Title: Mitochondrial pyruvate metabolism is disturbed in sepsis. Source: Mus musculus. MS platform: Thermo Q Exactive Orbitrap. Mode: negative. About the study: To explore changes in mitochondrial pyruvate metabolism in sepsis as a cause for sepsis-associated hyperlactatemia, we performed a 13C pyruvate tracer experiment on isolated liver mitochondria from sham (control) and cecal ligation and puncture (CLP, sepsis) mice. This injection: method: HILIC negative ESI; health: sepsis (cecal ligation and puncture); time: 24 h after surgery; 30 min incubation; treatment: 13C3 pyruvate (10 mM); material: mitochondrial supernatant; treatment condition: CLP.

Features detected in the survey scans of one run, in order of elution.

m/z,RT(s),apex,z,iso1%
240.160,915,8.6e5,1,16
101.024,916,8.1e6,-,-
155.002,916,7.1e6,-,-
115.040,916,6.8e6,-,-
161.046,916,3.8e6,-,-
170.119,917,2.6e6,-,-
169.017,917,1.5e6,-,-
300.180,917,1.1e6,1,16
209.137,917,3.7e5,-,-
286.238,921,6.6e5,1,16
284.149,921,3.1e5,-,-
200.093,921,3.4e6,1,10
186.113,921,1.9e6,-,-
147.030,921,1.5e6,-,-
185.082,921,8.7e5,-,-
140.035,921,7.2e5,-,-
165.019,923,4.6e5,-,-
240.124,924,7.6e5,-,-
244.155,925,6.5e5,-,-
136.077,926,7.2e5,-,-
147.030,927,1.4e6,-,-
182.988,928,3.7e5,-,-
156.103,929,5.6e6,-,-
127.076,929,2.0e6,-,-
125.061,930,3.0e6,1,8
219.050,931,6.4e5,-,-
143.035,936,8.6e6,-,-
99.045,936,1.8e6,-,-
144.038,938,5.3e5,-,-
280.158,939,1.0e6,-,-
273.181,940,4.0e5,-,-
116.921,943,3.3e6,-,-
239.079,943,3.6e5,-,-
226.072,947,2.3e6,1,12
121.029,947,4.3e6,1,8
156.103,951,6.1e6,-,-
155.002,951,5.2e6,-,-
121.029,951,4.1e6,-,-
173.009,951,3.3e6,-,-
161.009,951,3.7e5,-,-
101.061,953,7.8e5,-,-
173.101,963,7.5e5,-,-
100.934,967,8.2e6,-,-
131.071,969,1.9e6,1,7
147.030,970,1.1e6,-,-
87.046,970,5.2e5,-,-
87.044,971,8.5e5,-,-
172.098,973,8.3e6,-,-
156.103,973,5.3e6,-,-
116.921,973,3.0e6,-,-
147.030,973,1.1e6,-,-
99.082,973,8.1e5,-,-
353.160,976,3.5e5,-,-
128.108,977,3.3e5,-,-
175.061,978,4.4e6,-,-
175.061,986,8.5e6,1,8
100.934,986,7.8e6,-,-
271.202,986,3.8e5,-,-
147.030,987,1.1e6,-,-
175.061,989,9.3e6,1,7
270.134,989,2.9e6,1,13
369.274,991,5.1e5,1,27
352.156,992,2.4e6,-,-
288.180,993,3.2e6,-,-
198.113,993,1.7e6,1,11
156.103,993,5.9e6,-,-
159.030,993,5.5e6,-,-
151.040,993,6.4e5,-,-
300.107,993,5.1e5,-,-
239.089,996,5.6e5,-,-
289.184,997,5.1e5,-,-
191.020,997,6.0e6,1,8
159.030,999,8.8e6,-,-
175.061,1000,6.3e6,-,-
224.129,1000,3.1e6,-,-
147.030,1000,1.1e6,-,-
112.085,1000,4.3e5,-,-
225.132,1002,4.2e5,-,-
241.105,1005,7.3e5,-,-
226.072,1005,4.3e5,-,-
160.106,1006,3.7e6,1,4
258.134,1006,2.0e6,-,-
260.105,1006,4.5e5,-,-
125.024,1007,8.8e5,-,-
159.030,1009,9.7e6,-,-
115.040,1012,5.5e6,-,-
160.033,1012,6.2e5,1,19
97.029,1013,1.1e6,-,-
100.934,1014,7.7e6,-,-
147.030,1018,1.1e6,-,-
116.921,1019,3.1e6,-,-
129.056,1022,9.5e6,-,-
284.113,1026,8.6e5,-,-
147.020,1027,8.3e5,-,-
144.067,1035,6.5e6,1,7
226.069,1035,7.6e5,-,-
181.009,1035,4.3e5,-,-
286.238,1035,4.0e5,-,-
147.030,1045,1.0e6,-,-
170.082,1046,7.7e6,-,-
286.128,1047,1.2e6,1,15
171.086,1047,6.6e5,-,-
145.087,1049,9.5e6,-,-
146.090,1052,8.1e5,-,-
282.097,1056,7.7e5,-,-
116.921,1058,3.2e6,-,-
175.097,1059,6.5e6,-,-
165.019,1061,2.0e6,-,-
368.152,1063,4.4e5,-,-
176.101,1063,5.3e5,-,-
187.097,1066,4.3e6,-,-
143.108,1066,3.5e6,1,10
286.165,1066,2.3e6,-,-
182.118,1066,1.5e6,-,-
167.035,1066,1.1e6,1,8
147.030,1066,9.5e5,-,-
138.092,1066,3.8e5,-,-
121.029,1067,2.7e6,-,-
159.066,1067,1.4e6,-,-
188.101,1068,4.2e5,-,-
274.165,1068,1.2e6,-,-
287.168,1068,3.6e5,-,-
238.072,1071,3.7e5,-,-
303.191,1071,4.4e5,-,-
236.092,1074,5.5e5,-,-
128.108,1075,7.9e5,-,-
147.030,1075,1.0e6,-,-
157.051,1077,1.5e6,-,-
205.035,1078,4.4e5,-,-
147.030,1079,9.7e5,-,-
147.030,1083,1.1e6,-,-
243.123,1089,3.4e5,-,-
243.171,1097,3.7e5,-,-
137.024,1102,1.1e6,-,-
147.030,1102,9.9e5,-,-
143.071,1104,2.5e6,-,-
195.150,1104,5.7e5,-,-
228.087,1106,5.4e5,-,-
147.030,1112,1.1e6,-,-
203.092,1112,3.3e5,-,-
230.139,1114,7.3e5,-,-
154.051,1115,1.1e6,-,-
219.087,1115,3.8e5,-,-
147.030,1120,1.0e6,-,-
186.113,1121,4.1e6,1,11
231.087,1121,4.9e5,-,-
147.030,1129,1.1e6,-,-
147.030,1134,1.1e6,-,-
131.046,1134,5.4e5,-,-
212.092,1135,1.2e6,-,-
282.170,1138,3.3e5,-,-
147.030,1139,1.1e6,-,-
273.181,1142,3.6e5,-,-
178.087,1143,1.3e6,1,12
225.160,1143,4.5e5,-,-
169.012,1143,3.4e5,-,-
147.030,1143,1.1e6,-,-
155.002,1146,5.9e6,-,-
185.043,1146,3.1e5,-,-
147.030,1151,1.2e6,-,-
296.185,1151,6.3e5,1,20
147.030,1156,1.1e6,-,-
260.186,1157,3.5e5,-,-
158.090,1157,9.5e5,-,-
221.139,1158,3.4e5,-,-
260.149,1159,1.2e6,1,15
239.089,1159,3.2e5,-,-
99.082,1159,1.2e6,-,-
169.062,1162,8.9e5,-,-
171.066,1163,7.3e6,1,8
127.076,1163,2.2e6,-,-
282.134,1163,5.4e5,-,-
163.040,1167,6.7e5,-,-
240.087,1167,6.6e5,-,-
285.181,1167,5.3e5,-,-
272.186,1167,3.2e5,-,-
239.139,1167,1.2e6,1,15
141.019,1169,5.0e5,-,-
203.128,1173,6.3e5,-,-
172.098,1174,5.2e6,1,8
155.002,1174,5.5e6,-,-
147.030,1174,1.4e6,-,-
199.097,1176,5.1e5,-,-
135.045,1179,3.3e6,-,-
286.238,1182,8.9e5,1,20
222.149,1185,5.8e5,-,-
147.030,1185,1.3e6,-,-
187.097,1186,5.4e6,1,10
155.002,1186,5.3e6,-,-
135.045,1186,5.1e6,1,10
195.100,1186,6.8e5,-,-
97.066,1186,4.0e5,-,-
252.087,1192,4.8e5,-,-
180.067,1192,3.6e5,-,-
147.030,1193,1.3e6,-,-
185.129,1194,3.9e5,-,-
250.108,1195,4.1e6,1,15
171.103,1198,4.4e6,1,10
141.019,1198,4.8e5,-,-
100.077,1200,4.7e5,-,-
186.113,1200,4.1e6,1,10
147.030,1200,1.5e6,-,-
215.111,1204,3.1e5,-,-
214.108,1207,2.8e6,-,-
169.087,1207,1.4e6,-,-
147.041,1207,1.4e6,-,-
147.030,1207,1.3e6,-,-
256.227,1211,8.7e5,-,-
147.030,1211,1.2e6,-,-
154.124,1211,1.2e6,-,-
224.165,1211,3.4e5,-,-
198.113,1213,2.4e6,-,-
125.097,1213,9.2e5,-,-
399.322,1214,3.5e5,-,-
147.030,1215,1.3e6,-,-
353.160,1216,3.4e5,-,-
290.196,1220,3.5e5,-,-
147.030,1220,1.2e6,-,-
201.132,1221,4.8e5,-,-
200.129,1223,4.6e6,-,-
189.077,1225,5.8e5,-,-
147.030,1228,1.3e6,-,-
227.176,1228,3.8e5,-,-
298.201,1230,5.2e5,-,-
287.196,1234,3.5e5,-,-
183.122,1239,7.6e5,-,-
137.061,1239,3.1e5,-,-
182.118,1244,7.0e6,-,-
147.030,1244,1.4e6,-,-
295.201,1244,1.0e6,1,18
272.113,1245,1.3e6,-,-
159.106,1247,8.9e5,-,-
179.035,1247,3.6e5,-,-
319.211,1248,3.7e5,-,-
161.107,1249,8.8e5,-,-
241.105,1249,1.8e6,1,12
369.175,1249,3.2e5,-,-
124.113,1250,3.5e5,-,-
219.102,1251,4.2e5,-,-
185.045,1251,3.3e5,-,-
184.098,1251,3.9e6,1,11
242.139,1251,3.8e6,1,15
168.066,1251,1.4e6,-,-
168.103,1251,1.0e6,-,-
122.061,1254,8.2e5,-,-
279.207,1256,3.8e6,-,-
137.085,1256,6.6e5,-,-
339.227,1257,2.1e6,1,20
143.127,1257,1.3e6,-,-
280.210,1257,6.8e5,-,-
256.118,1258,2.5e6,1,12
187.117,1258,7.3e5,-,-
159.106,1260,6.3e5,-,-
253.119,1260,8.7e5,-,-
126.092,1260,4.3e5,-,-
186.113,1261,8.3e6,-,-
144.103,1261,9.2e5,-,-
253.191,1261,8.0e5,-,-
258.134,1261,3.7e6,1,14
115.076,1261,1.6e6,-,-
147.030,1261,1.2e6,-,-
252.087,1261,4.9e5,-,-
313.212,1264,1.8e6,-,-
353.160,1265,3.1e5,-,-
185.028,1265,5.1e6,-,-
216.087,1266,3.2e5,-,-
186.031,1268,4.3e5,-,-
189.113,1268,3.6e5,-,-
328.248,1270,3.1e5,-,-
302.196,1271,8.0e5,-,-
212.165,1272,4.0e6,1,13
326.196,1272,1.3e6,1,17
272.186,1273,1.8e6,-,-
147.030,1273,1.1e6,-,-
243.123,1273,7.9e5,-,-
353.160,1274,3.6e5,-,-
271.154,1276,7.0e5,-,-
287.241,1276,3.5e5,-,-
226.072,1277,3.8e5,-,-
312.180,1278,9.7e5,1,20
187.061,1279,1.0e6,-,-
198.077,1279,4.3e5,-,-
227.128,1279,2.4e6,1,14
113.097,1280,9.5e6,1,8
286.238,1280,2.2e6,-,-
252.123,1280,1.7e6,1,14
304.175,1280,3.2e5,-,-
239.089,1280,9.7e5,-,-
215.092,1280,5.8e5,-,-
245.139,1282,4.8e5,-,-
115.040,1283,4.8e6,-,-
100.934,1283,9.5e6,-,-
143.071,1283,3.0e6,-,-
214.144,1283,2.4e6,-,-
197.082,1283,3.1e5,-,-
246.134,1284,9.2e5,-,-
367.160,1286,3.8e5,-,-
386.253,1286,3.1e5,-,-
214.108,1288,2.6e6,-,-
244.118,1289,1.2e6,-,-
209.137,1289,3.4e5,-,-
313.248,1289,3.2e5,-,-
269.113,1290,7.0e5,-,-
245.158,1290,1.7e6,-,-
371.290,1290,3.5e5,-,-
130.087,1293,6.4e5,-,-
298.237,1297,7.0e5,-,-
174.077,1297,6.5e5,-,-
257.150,1297,4.0e5,-,-
173.082,1299,3.3e6,1,10
265.130,1300,4.3e5,-,-
298.128,1302,6.8e5,-,-
128.108,1303,2.2e6,-,-
242.103,1304,9.0e5,-,-
172.106,1304,5.7e5,-,-
184.098,1304,5.0e6,1,9
153.056,1304,2.0e6,-,-
395.148,1304,6.9e5,-,-
171.103,1307,5.9e6,-,-
216.124,1307,1.3e6,-,-
422.202,1307,4.0e5,-,-
268.227,1307,3.9e5,-,-
294.131,1307,3.8e5,-,-
464.104,1308,6.6e5,1,26
441.296,1309,5.8e5,-,-
192.139,1311,1.7e6,1,14
297.217,1311,4.0e5,-,-
241.107,1311,3.2e5,-,-
317.206,1313,5.9e5,-,-
274.165,1313,2.1e6,-,-
264.136,1313,8.6e5,-,-
388.269,1313,3.7e5,-,-
241.107,1314,3.3e5,-,-
280.154,1319,9.8e5,1,18
342.227,1319,4.5e5,-,-
194.118,1319,7.3e5,-,-
211.097,1320,5.1e5,-,-
250.119,1320,4.8e5,-,-
337.284,1320,4.9e5,-,-
240.069,1320,4.5e5,-,-
185.082,1321,3.0e6,-,-
255.072,1322,4.3e5,-,-
241.108,1322,3.2e5,-,-
232.155,1324,3.3e5,-,-
316.175,1324,4.7e5,-,-
272.186,1327,6.3e6,1,14
284.222,1329,4.6e6,1,16
158.119,1330,6.6e6,-,-
199.097,1330,9.6e5,-,-
273.181,1330,6.5e5,-,-
301.256,1330,7.3e6,1,7
230.103,1331,4.3e6,1,10
236.092,1331,4.5e5,-,-
186.085,1331,3.3e5,-,-
325.248,1332,5.7e5,-,-
513.427,1332,3.1e5,-,-
159.122,1333,6.1e5,-,-
287.241,1333,4.0e5,-,-
268.118,1335,3.6e6,-,-
227.176,1335,1.4e6,-,-
314.232,1335,3.5e5,-,-
213.169,1335,3.1e5,-,-
510.329,1335,5.0e5,-,-
271.202,1335,3.3e5,-,-
192.103,1336,3.6e5,-,-
224.129,1337,5.1e6,1,13
168.139,1337,2.2e6,1,11
174.113,1337,1.4e6,-,-
154.124,1337,8.0e5,-,-
231.171,1337,5.5e5,-,-
256.191,1337,3.3e5,-,-
197.065,1338,4.0e5,-,-
286.238,1339,2.2e6,-,-
226.108,1339,1.7e6,-,-
255.134,1339,8.0e5,-,-
125.061,1339,1.9e6,-,-
269.121,1339,5.2e5,-,-
196.061,1340,4.3e6,-,-
201.124,1340,1.7e6,1,10
271.165,1343,5.2e5,-,-
240.123,1344,5.5e6,1,14
142.087,1344,4.1e6,-,-
401.337,1344,3.5e5,-,-
237.160,1346,1.1e6,-,-
212.979,1346,7.0e5,-,-
168.989,1347,1.3e6,-,-
119.025,1347,3.3e5,-,-
213.124,1348,3.0e6,-,-
254.085,1348,8.9e5,-,-
87.009,1349,6.3e6,-,-
274.201,1349,1.4e6,1,18
155.108,1350,4.7e5,-,-
283.118,1350,1.2e6,-,-
283.165,1350,6.3e5,-,-
319.141,1350,4.2e5,-,-
214.127,1350,3.1e5,-,-
230.139,1351,1.4e6,1,13
314.269,1352,8.6e5,-,-
357.274,1352,3.1e5,-,-
266.139,1352,1.5e6,-,-
